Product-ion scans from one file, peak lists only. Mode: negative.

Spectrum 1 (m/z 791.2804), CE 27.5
# dominant, above 60% of base peak
96.9588; 303.0905
# trace, below 5%
79.9559; 191.0543; 304.0937

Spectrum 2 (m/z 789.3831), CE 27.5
# dominant, above 60% of base peak
209.1176
# major, 25-60%
61.9871; 71.0125; 207.1017; 225.1127
# minor, 5-25%
59.0123; 78.9577; 171.1017; 227.1281; 253.0919; 289.1809; 291.1960; 307.1914; 309.2063

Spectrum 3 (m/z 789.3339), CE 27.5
# dominant, above 60% of base peak
59.0125; 789.3376
# major, 25-60%
227.1284; 309.0774; 327.1238; 339.1235
# minor, 5-25%
71.0125; 73.0282; 83.0126; 96.9588; 191.0555; 287.1504; 297.0768; 324.1002

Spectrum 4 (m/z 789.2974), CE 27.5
# dominant, above 60% of base peak
68.9944; 71.0125; 103.9190; 104.9268; 112.9844; 483.0445; 729.2798
# major, 25-60%
61.9870; 113.0233; 114.9476; 172.9532; 184.9534; 409.0077; 469.0645

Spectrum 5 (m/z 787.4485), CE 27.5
# dominant, above 60% of base peak
209.1177
# major, 25-60%
59.0126
# minor, 5-25%
71.0126; 96.9587; 171.1013; 191.0547; 197.1175; 207.1021; 225.1124; 227.1282; 253.0925; 289.1802; 291.1963; 309.2069

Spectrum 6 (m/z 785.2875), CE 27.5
# dominant, above 60% of base peak
399.1656
# major, 25-60%
59.0125; 96.9589
# minor, 5-25%
71.0125; 85.0283; 89.0232; 101.0232; 113.0233; 119.0339; 175.1120; 267.0718; 305.1068; 385.1135; 400.1689

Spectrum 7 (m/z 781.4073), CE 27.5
# dominant, above 60% of base peak
781.4072
# major, 25-60%
80.9639
# minor, 5-25%
71.0125; 78.9577; 79.9560; 94.9796; 164.9853; 209.1176; 225.0067; 241.0114; 255.2326; 763.3926
# trace, below 5%
78.9846; 96.9682

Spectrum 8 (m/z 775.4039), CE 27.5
# dominant, above 60% of base peak
209.1176; 293.2123
# major, 25-60%
253.0921; 775.4017
# minor, 5-25%
59.0124; 71.0124; 96.9589; 171.1016; 195.1379; 210.1210; 227.1284; 275.2010; 294.2149; 295.2281

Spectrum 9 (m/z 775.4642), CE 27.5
# dominant, above 60% of base peak
96.9589
# trace, below 5%
79.9560

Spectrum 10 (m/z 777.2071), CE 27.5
# dominant, above 60% of base peak
96.9589
# minor, 5-25%
287.0957
# trace, below 5%
79.9559; 191.0547; 335.1240

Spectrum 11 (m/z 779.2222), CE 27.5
# dominant, above 60% of base peak
96.9589; 289.1114
# trace, below 5%
79.9559; 290.1146

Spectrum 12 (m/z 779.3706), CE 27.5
# dominant, above 60% of base peak
171.1018; 209.1177
# major, 25-60%
397.1350
# minor, 5-25%
59.0125; 71.0125; 83.0490; 89.0232; 101.0233; 113.0233; 125.0234; 210.1212; 227.1284; 379.1241; 415.1457

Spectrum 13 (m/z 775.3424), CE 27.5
# dominant, above 60% of base peak
96.9589
# trace, below 5%
78.9578; 79.9560

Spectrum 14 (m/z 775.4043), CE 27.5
# dominant, above 60% of base peak
277.2167
# major, 25-60%
171.1013; 207.1019; 225.1123; 695.3999; 721.4177
# minor, 5-25%
61.9869; 78.9578; 199.0967; 235.0823; 253.0921; 278.2206; 461.2045; 775.4082

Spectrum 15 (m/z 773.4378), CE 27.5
# dominant, above 60% of base peak
96.9589; 321.1012
# minor, 5-25%
241.1442; 303.0910
# trace, below 5%
59.0125; 79.9560; 191.0557; 305.1064; 322.1049

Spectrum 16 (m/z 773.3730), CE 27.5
# dominant, above 60% of base peak
209.1177
# major, 25-60%
773.3750
# minor, 5-25%
59.0126; 70.9311; 71.0125; 96.9589; 227.1283; 445.2073
# trace, below 5%
83.0488; 89.0232; 210.1209; 253.0922; 327.2178; 637.3244

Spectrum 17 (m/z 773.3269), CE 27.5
# dominant, above 60% of base peak
96.9589
# trace, below 5%
78.9577; 79.9560; 453.0926; 713.3080

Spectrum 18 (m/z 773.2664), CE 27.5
# dominant, above 60% of base peak
137.0234
# major, 25-60%
93.0333
# minor, 5-25%
300.0272; 463.0877; 773.2703
# trace, below 5%
94.0366; 96.9588; 138.0268; 160.0523; 255.0288; 271.0248; 301.0343; 329.1388; 635.2315

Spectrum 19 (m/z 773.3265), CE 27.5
# dominant, above 60% of base peak
96.9589
# trace, below 5%
71.0125; 78.9577; 79.9561; 171.1018; 453.0921; 713.3064

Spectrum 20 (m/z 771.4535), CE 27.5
# dominant, above 60% of base peak
209.1176
# major, 25-60%
59.0125; 293.2122
# minor, 5-25%
71.0125; 83.0490; 101.0233; 163.1118; 171.1018; 207.1018; 225.1128; 227.1286; 235.0815; 253.0925; 327.2179

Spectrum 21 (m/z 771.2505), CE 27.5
# dominant, above 60% of base peak
137.0234
# major, 25-60%
93.0333
# trace, below 5%
94.0367; 136.0156; 138.0267; 151.0390; 357.1342; 633.2177; 771.2479

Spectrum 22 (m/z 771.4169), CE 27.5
# dominant, above 60% of base peak
209.1176
# minor, 5-25%
59.0125; 163.1119; 171.1018; 207.1019; 225.1128; 227.0345; 227.1284; 253.0927; 255.0295; 289.1810; 307.1913; 325.2021; 327.2176

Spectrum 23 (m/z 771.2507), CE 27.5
# dominant, above 60% of base peak
137.0234
# major, 25-60%
93.0333
# trace, below 5%
94.0366; 96.9589; 138.0268; 309.0776; 327.1232; 339.1236; 771.2512

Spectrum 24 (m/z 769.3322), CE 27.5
# dominant, above 60% of base peak
80.9639; 769.3318
# major, 25-60%
225.0069
# minor, 5-25%
59.0125; 61.9870; 71.0126; 78.9847; 79.9560; 94.9796; 96.9589; 134.9747; 148.9905; 152.9852; 164.9854

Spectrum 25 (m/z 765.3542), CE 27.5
# dominant, above 60% of base peak
61.9870
# major, 25-60%
307.1915
# minor, 5-25%
59.0125; 71.0125; 89.0231; 101.0232; 209.1179; 245.1910; 289.1809; 397.1349; 415.1458
# trace, below 5%
113.0234; 163.1122; 191.1435

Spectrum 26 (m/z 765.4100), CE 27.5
# dominant, above 60% of base peak
80.9639; 765.4091
# minor, 5-25%
71.0125; 78.9846; 79.9560; 94.9796; 134.9748; 148.9904; 152.9855; 164.9854; 225.0070
# trace, below 5%
87.0075; 106.9798; 125.0235

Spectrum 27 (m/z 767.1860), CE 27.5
# dominant, above 60% of base peak
96.9588; 303.0905
# trace, below 5%
79.9560; 304.0937

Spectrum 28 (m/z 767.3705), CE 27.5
# dominant, above 60% of base peak
309.2072
# major, 25-60%
59.0125; 71.0125; 209.1178; 291.1965; 397.1353; 415.1450
# minor, 5-25%
61.9869; 85.0282; 89.0231; 96.9589; 101.0231; 113.0234; 171.1022

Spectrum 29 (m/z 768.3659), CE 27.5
# dominant, above 60% of base peak
61.9870

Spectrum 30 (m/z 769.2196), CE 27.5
# dominant, above 60% of base peak
191.0553
# major, 25-60%
173.0447; 337.0926
# minor, 5-25%
57.0332; 85.0283; 87.0075; 93.0333; 99.0440; 119.0490; 125.0233; 163.0391
# trace, below 5%
67.0176; 111.0438; 431.1205

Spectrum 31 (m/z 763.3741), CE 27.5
# dominant, above 60% of base peak
87.0075
# minor, 5-25%
88.0027
# trace, below 5%
61.9869; 84.9500; 88.0106; 397.1347

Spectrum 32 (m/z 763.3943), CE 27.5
# dominant, above 60% of base peak
80.9639; 763.3937
# minor, 5-25%
71.0125; 78.9847; 79.9560; 94.9796; 134.9746; 148.9906; 152.9854; 164.9855; 225.0069
# trace, below 5%
106.9796; 122.9748; 507.1534

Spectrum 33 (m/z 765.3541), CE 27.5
# dominant, above 60% of base peak
88.9868; 89.0231
# minor, 5-25%
60.9917; 87.0075; 88.0027; 397.1356
# trace, below 5%
59.0125; 71.0125; 88.0110; 103.9190; 148.9088; 277.2169; 415.1455; 729.2834

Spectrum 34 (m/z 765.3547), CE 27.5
# dominant, above 60% of base peak
88.9868
# major, 25-60%
89.0231
# minor, 5-25%
60.9917; 87.0075; 88.0028
# trace, below 5%
59.0124; 61.9868; 71.0124; 122.8930; 148.9088; 277.2168; 397.1342; 415.1455; 729.2789

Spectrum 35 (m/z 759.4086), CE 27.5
# dominant, above 60% of base peak
209.1174
# major, 25-60%
71.0125; 171.1021; 277.2166; 279.2338
# minor, 5-25%
59.0124; 61.9868; 70.0871; 78.9578; 80.9639; 201.1121; 207.1015; 227.1282; 253.0923

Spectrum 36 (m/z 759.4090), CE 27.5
# dominant, above 60% of base peak
209.1183; 277.2172
# minor, 5-25%
59.0126; 61.9870; 71.0124; 80.9636; 96.9587; 152.9954; 171.1022; 227.1275; 235.0831; 253.0936; 335.7878; 759.4070

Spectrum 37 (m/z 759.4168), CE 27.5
# dominant, above 60% of base peak
171.1018
# major, 25-60%
309.2070
# minor, 5-25%
59.0125; 172.1052; 197.1177; 209.1177; 210.1208; 235.0817; 253.0927; 291.1967; 295.2284; 311.2222; 312.2255
# trace, below 5%
61.9870

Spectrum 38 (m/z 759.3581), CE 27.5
# dominant, above 60% of base peak
209.1177
# minor, 5-25%
59.0125; 71.0125; 96.9590; 191.0550; 201.1123; 227.1286; 253.0916; 257.1294; 301.1195; 339.1345; 445.2081; 639.2416; 759.3596

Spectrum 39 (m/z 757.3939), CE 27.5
# dominant, above 60% of base peak
59.0124; 71.0126; 225.1133; 277.2162
# major, 25-60%
83.9100; 110.8750; 119.0240; 229.2314; 314.0809; 560.7341; 591.7298; 750.6384

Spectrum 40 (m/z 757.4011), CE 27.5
# dominant, above 60% of base peak
171.1018
# major, 25-60%
289.1808
# minor, 5-25%
59.0125; 172.1055; 209.1178; 245.1908; 253.0927; 307.1917; 577.2688
# trace, below 5%
71.0126; 80.9638; 178.9326; 235.0823; 615.2175

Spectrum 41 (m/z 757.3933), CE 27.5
# dominant, above 60% of base peak
75.0074
# major, 25-60%
71.0124; 78.9576; 277.2159
# minor, 5-25%
59.0125; 80.9632; 96.9589; 207.1024; 225.1118; 292.1214; 294.2151; 295.2235; 528.0426; 751.0876

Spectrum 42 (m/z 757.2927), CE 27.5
# dominant, above 60% of base peak
371.0981
# major, 25-60%
121.0285; 249.0613
# minor, 5-25%
59.0125; 71.0125; 75.0075; 85.0282; 99.0076; 113.0234; 372.1015
# trace, below 5%
87.0075; 95.0127; 96.9589; 231.0506

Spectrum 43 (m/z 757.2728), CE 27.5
# dominant, above 60% of base peak
59.0125; 293.0932; 544.1726; 681.2567
# major, 25-60%
134.0602; 209.1177; 255.0294; 305.0938; 559.1957; 576.1976
# minor, 5-25%
227.0344; 284.0331; 285.0394; 440.1627

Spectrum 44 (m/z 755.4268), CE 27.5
# dominant, above 60% of base peak
96.9588; 303.0905
# trace, below 5%
79.9559; 304.0938

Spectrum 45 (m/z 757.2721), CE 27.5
# dominant, above 60% of base peak
241.0978; 315.1349
# major, 25-60%
256.1214
# minor, 5-25%
59.0125; 96.9589; 239.1184; 300.1118; 316.1380; 397.1405
# trace, below 5%
134.0601; 228.0895; 242.1011; 257.1244; 337.1194

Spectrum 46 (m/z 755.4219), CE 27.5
# dominant, above 60% of base peak
209.1177
# major, 25-60%
309.2070
# minor, 5-25%
59.0125; 171.1018; 197.1176; 210.1210; 227.1284; 253.0926; 291.1966
# trace, below 5%
71.0125; 83.0490; 111.0803; 235.0818; 293.2130

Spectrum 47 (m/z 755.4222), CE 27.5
# dominant, above 60% of base peak
209.1176
# major, 25-60%
309.2069
# minor, 5-25%
59.0125; 197.1176; 210.1210; 227.1283; 253.0924; 291.1964
# trace, below 5%
71.0125; 83.0489; 111.0804; 163.1120; 171.1017; 211.1333

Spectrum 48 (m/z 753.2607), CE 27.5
# dominant, above 60% of base peak
191.0554
# major, 25-60%
337.0927
# minor, 5-25%
93.0334; 119.0491; 163.0391; 173.0447
# trace, below 5%
67.0176; 71.0125; 85.0283; 87.0075; 111.0440; 145.0287; 192.0588; 338.0963

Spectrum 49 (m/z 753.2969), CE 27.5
# dominant, above 60% of base peak
191.0553
# major, 25-60%
93.0333; 173.0446; 367.1031
# minor, 5-25%
87.0075; 96.9588; 134.0363; 193.0500; 207.0506; 303.0904
# trace, below 5%
67.0176; 85.0282; 111.0441; 368.1063

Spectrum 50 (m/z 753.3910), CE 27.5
# dominant, above 60% of base peak
59.0125; 61.9870; 209.1177
# major, 25-60%
71.0126; 207.1020; 225.1129
# minor, 5-25%
96.9588; 109.0647; 163.1118; 171.1020; 173.0445; 191.0554; 227.1286; 721.3641

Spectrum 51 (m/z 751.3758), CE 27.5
# dominant, above 60% of base peak
197.1176; 209.1177
# major, 25-60%
169.1226; 687.3226; 719.3493; 751.3768
# minor, 5-25%
59.0125; 61.9870; 71.0126; 83.0490; 96.9589; 101.0232; 191.0555; 720.3544

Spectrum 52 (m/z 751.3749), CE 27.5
# dominant, above 60% of base peak
293.2122
# major, 25-60%
59.0125; 397.1346; 415.1457
# minor, 5-25%
61.9870; 71.0125; 80.9639; 89.0232; 101.0232; 113.0232; 113.0960; 209.1171; 235.0823; 294.2154

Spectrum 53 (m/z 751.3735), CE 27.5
# dominant, above 60% of base peak
75.0074
# minor, 5-25%
397.1351
# trace, below 5%
59.0125; 71.0126; 72.9917; 89.0232; 101.0234; 207.1019; 225.1134; 235.0823; 277.2171; 289.1796; 415.1451

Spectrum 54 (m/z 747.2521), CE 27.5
# dominant, above 60% of base peak
508.2089
# major, 25-60%
59.0125; 134.0601; 196.0609
# minor, 5-25%
132.0444; 151.0028; 152.0106; 178.9978; 215.0708; 257.1289; 279.1138; 383.1252; 509.2121; 536.2039

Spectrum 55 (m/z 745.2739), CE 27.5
# dominant, above 60% of base peak
285.1245; 534.2243; 657.2927
# major, 25-60%
59.0125; 122.0601; 134.0601; 213.1025; 625.2669
# minor, 5-25%
241.1342; 279.1139; 520.2082; 535.2285; 565.2452; 658.2968

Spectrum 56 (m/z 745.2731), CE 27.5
# dominant, above 60% of base peak
59.0125; 534.2242; 657.2928
# major, 25-60%
122.0602; 134.0602; 213.1022; 285.1243; 546.1885; 578.2150; 625.2674
# minor, 5-25%
96.9588; 241.1340; 279.1141; 520.2090

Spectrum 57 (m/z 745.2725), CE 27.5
# dominant, above 60% of base peak
534.2244
# major, 25-60%
59.0125
# minor, 5-25%
122.0601; 127.0391; 134.0601; 180.0658; 209.1182; 213.1032; 285.1244; 519.2021; 520.2075; 535.2281; 625.2672; 657.2923

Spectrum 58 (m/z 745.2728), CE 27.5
# dominant, above 60% of base peak
627.2461
# major, 25-60%
59.0125; 134.0602; 401.1740
# minor, 5-25%
106.0652; 122.0601; 127.0394; 191.0554; 254.1059; 386.1499; 402.1785; 505.1861; 523.2354; 628.2504

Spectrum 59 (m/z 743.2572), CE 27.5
# dominant, above 60% of base peak
315.1349
# major, 25-60%
132.0444; 134.0601; 241.0979; 256.1215; 279.1136; 339.1348
# minor, 5-25%
59.0125; 239.1188; 300.1115; 316.1378; 383.1248
# trace, below 5%
144.0447; 251.1189

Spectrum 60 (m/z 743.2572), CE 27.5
# dominant, above 60% of base peak
257.1292; 301.1191
# minor, 5-25%
59.0125; 122.0600; 136.0758; 214.1231; 241.0978; 242.1055; 258.1325; 302.1225
# trace, below 5%
134.0601; 229.0979; 230.1183; 397.1401

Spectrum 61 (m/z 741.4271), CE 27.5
# dominant, above 60% of base peak
283.2640; 397.1347
# major, 25-60%
59.0125; 71.0125; 415.1452
# minor, 5-25%
78.9578; 87.0073; 89.0231; 101.0231; 113.0232; 125.0232; 235.0816; 279.2329; 398.1378

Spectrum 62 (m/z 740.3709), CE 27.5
# dominant, above 60% of base peak
61.9870
# trace, below 5%
59.0125; 71.0125; 209.1178; 279.2321; 280.2364; 295.2273; 398.1389; 399.1416

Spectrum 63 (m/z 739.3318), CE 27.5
# dominant, above 60% of base peak
59.0125
# major, 25-60%
88.9868; 96.9589; 209.1175; 225.1120; 739.3273
# minor, 5-25%
61.9871; 71.0125; 73.0280; 85.0281; 89.0229; 191.0552; 207.1031; 671.3253

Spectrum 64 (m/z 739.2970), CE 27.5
# dominant, above 60% of base peak
271.0246; 300.0273; 739.2962
# major, 25-60%
59.0125; 209.1176; 255.0295; 293.2120; 301.0347
# minor, 5-25%
151.0025; 227.0340; 227.1284; 243.0296; 253.0931; 311.2221

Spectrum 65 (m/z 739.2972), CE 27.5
# dominant, above 60% of base peak
227.0344; 255.0296; 739.2962
# major, 25-60%
284.0325; 285.0399
# minor, 5-25%
59.0125; 256.0359
# trace, below 5%
96.9591; 169.1223; 209.1177; 211.0388; 228.0382; 283.0247; 286.0430

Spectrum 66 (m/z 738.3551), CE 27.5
# dominant, above 60% of base peak
61.9870
# minor, 5-25%
209.1177; 293.2122
# trace, below 5%
59.0126; 71.0127; 89.0231; 101.0233; 227.1284; 235.0820; 253.0923; 277.2173; 278.2204; 398.1383; 399.1404

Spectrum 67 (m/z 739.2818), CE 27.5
# dominant, above 60% of base peak
207.0504
# minor, 5-25%
96.9589; 303.0904; 353.0875
# trace, below 5%
85.0282; 93.0335; 99.0076; 101.0234; 109.0283; 127.0392; 129.0183; 173.0442; 191.0553; 208.0536

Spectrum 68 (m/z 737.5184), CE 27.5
# dominant, above 60% of base peak
677.4967
# minor, 5-25%
59.0125; 81.0333; 83.0490; 225.1604; 451.3289; 678.4996
# trace, below 5%
125.0710; 207.1498; 224.1763; 341.2917; 433.3194; 450.3443; 659.4850

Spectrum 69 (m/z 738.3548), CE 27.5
# dominant, above 60% of base peak
61.9870
# trace, below 5%
59.0125; 71.0125; 277.2170; 278.2206; 398.1389; 399.1398

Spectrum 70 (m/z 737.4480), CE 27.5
# dominant, above 60% of base peak
59.0125
# trace, below 5%
71.0124; 191.0551; 209.1176

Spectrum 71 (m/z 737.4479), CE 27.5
# dominant, above 60% of base peak
59.0125
# minor, 5-25%
209.1177
# trace, below 5%
71.0124; 79.9562; 80.9638; 101.0227; 171.1021; 191.0555; 207.1022; 225.1128; 253.0930; 291.1966; 293.2117; 309.2069

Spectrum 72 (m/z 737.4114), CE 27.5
# dominant, above 60% of base peak
277.2171; 737.4108
# major, 25-60%
197.1176
# minor, 5-25%
59.0125; 69.0332; 71.0126; 101.0230; 179.1069
# trace, below 5%
61.9868; 89.0230; 151.1116; 161.0960; 253.0922; 278.2199

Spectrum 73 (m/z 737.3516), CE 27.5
# dominant, above 60% of base peak
59.0125
# minor, 5-25%
61.9870; 71.0125; 80.9638; 173.0447; 191.0554; 197.1174; 209.1176; 223.1332
# trace, below 5%
96.9586; 227.0341; 253.0929; 255.0296; 284.0333

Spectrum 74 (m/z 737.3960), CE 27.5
# dominant, above 60% of base peak
209.1178
# major, 25-60%
59.0125
# minor, 5-25%
61.9871; 71.0125; 96.9591; 101.0230; 191.0561; 210.1212; 227.1283
# trace, below 5%
85.0285; 89.0232; 113.0233; 163.1123; 253.0919

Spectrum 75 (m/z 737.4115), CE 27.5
# dominant, above 60% of base peak
197.1176; 737.4115
# major, 25-60%
277.2171
# minor, 5-25%
59.0125; 71.0124; 179.1067
# trace, below 5%
69.0331; 101.0231; 161.0959; 198.1207; 241.1087; 253.0928; 278.2193; 477.1960

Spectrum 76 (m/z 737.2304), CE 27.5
# dominant, above 60% of base peak
96.9588; 136.0156; 151.0391; 357.1340
# major, 25-60%
693.2399
# minor, 5-25%
59.0125; 71.0125; 113.0234; 151.0030; 178.9978; 191.0555; 289.1109; 651.2300; 737.2270

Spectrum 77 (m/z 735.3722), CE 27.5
# dominant, above 60% of base peak
59.0125; 61.9870; 171.1017
# major, 25-60%
71.0126; 78.9576; 207.1020; 209.1176; 277.2172; 291.1961; 295.2275; 397.1360
# minor, 5-25%
211.1333; 225.1129; 253.0914

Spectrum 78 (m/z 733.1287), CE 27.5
# dominant, above 60% of base peak
96.9589
# trace, below 5%
79.9561

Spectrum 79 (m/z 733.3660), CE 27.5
# dominant, above 60% of base peak
59.0125; 71.0126; 629.3544; 647.3646
# major, 25-60%
85.0282; 89.0233; 101.0232; 113.0233
# minor, 5-25%
61.9870; 73.0283; 96.9589; 209.1179; 630.3606; 689.3763

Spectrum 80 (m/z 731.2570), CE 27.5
# dominant, above 60% of base peak
520.2086
# minor, 5-25%
59.0125; 96.9590; 108.0444; 122.0601; 134.0601; 136.0758; 152.0708; 162.0915; 180.0659; 279.1136; 281.1294; 460.1877; 521.2115

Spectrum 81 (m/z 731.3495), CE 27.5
# dominant, above 60% of base peak
155.1068; 731.3488
# major, 25-60%
59.0125
# minor, 5-25%
71.0126; 85.0281; 89.0231; 96.9589; 101.0232; 113.0234; 135.0804; 137.0963; 199.0967; 520.2090
# trace, below 5%
73.0282

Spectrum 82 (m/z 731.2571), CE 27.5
# dominant, above 60% of base peak
136.0758
# major, 25-60%
59.0125; 122.0601; 132.0445; 134.0601; 279.1139; 303.1348; 339.1348; 383.1247; 643.2773
# minor, 5-25%
168.0657; 176.0344; 323.1036; 508.2087

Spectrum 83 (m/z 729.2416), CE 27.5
# dominant, above 60% of base peak
257.1292; 301.1192
# minor, 5-25%
59.0125; 122.0599; 132.0447; 134.0600; 136.0758; 214.1231; 229.0972; 241.0978; 242.1055; 258.1327; 302.1229; 383.1243

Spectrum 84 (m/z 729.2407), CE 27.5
# dominant, above 60% of base peak
257.1292; 301.1192
# minor, 5-25%
59.0125; 96.9588; 122.0599; 136.0757; 191.0552; 214.1232; 241.0977; 242.1055; 258.1326; 302.1222; 383.1251
# trace, below 5%
134.0603

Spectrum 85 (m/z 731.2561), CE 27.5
# dominant, above 60% of base peak
731.2552
# major, 25-60%
155.1068
# minor, 5-25%
59.0125; 71.0125; 137.0962; 147.0441; 199.0970; 241.0501; 256.0739; 268.0741; 269.0816; 271.0969; 284.1047; 520.2087

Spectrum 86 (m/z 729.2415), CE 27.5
# dominant, above 60% of base peak
257.1293; 301.1191
# major, 25-60%
383.1247
# minor, 5-25%
59.0125; 122.0600; 132.0444; 134.0601; 136.0757; 176.0345; 214.1231; 241.0977; 242.1056; 258.1328; 302.1225

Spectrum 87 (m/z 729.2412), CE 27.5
# dominant, above 60% of base peak
257.1292; 301.1191
# minor, 5-25%
59.0125; 132.0445; 134.0601; 136.0758; 214.1230; 241.0977; 242.1055; 302.1226; 383.1245
# trace, below 5%
122.0600; 230.1181; 258.1326

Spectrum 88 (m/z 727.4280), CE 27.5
# dominant, above 60% of base peak
171.1018; 277.2171
# minor, 5-25%
59.0125; 253.0928; 278.2208
# trace, below 5%
71.0125; 78.9577; 89.0230; 101.0231; 152.9955; 172.1052; 209.1178; 235.0821; 255.2326

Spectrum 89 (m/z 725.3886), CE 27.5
# dominant, above 60% of base peak
171.1019; 255.2327; 725.3887
# major, 25-60%
78.9578; 241.0114
# minor, 5-25%
96.9685; 152.9949; 209.1176; 223.0014; 391.2260; 553.2781
# trace, below 5%
127.1116; 172.1051; 256.2357

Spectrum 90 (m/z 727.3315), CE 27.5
# dominant, above 60% of base peak
209.1176
# minor, 5-25%
59.0125; 71.0124; 85.0281; 96.9590; 191.0554; 201.1125; 227.1285; 235.0823; 253.0923; 255.1136; 299.1037; 445.2077; 727.3320

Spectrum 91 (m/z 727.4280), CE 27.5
# dominant, above 60% of base peak
171.1017
# major, 25-60%
277.2170
# minor, 5-25%
59.0125; 253.0923
# trace, below 5%
70.0977; 71.0124; 78.9577; 101.0232; 127.1120; 172.1051; 235.0819; 255.2322; 278.2202; 407.1912

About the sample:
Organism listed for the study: Vachellia farnesiana
Instrument: Q Exactive
Study: Reference metabolome of Vachellia farnesiana, several tissues, redundant spectra removed
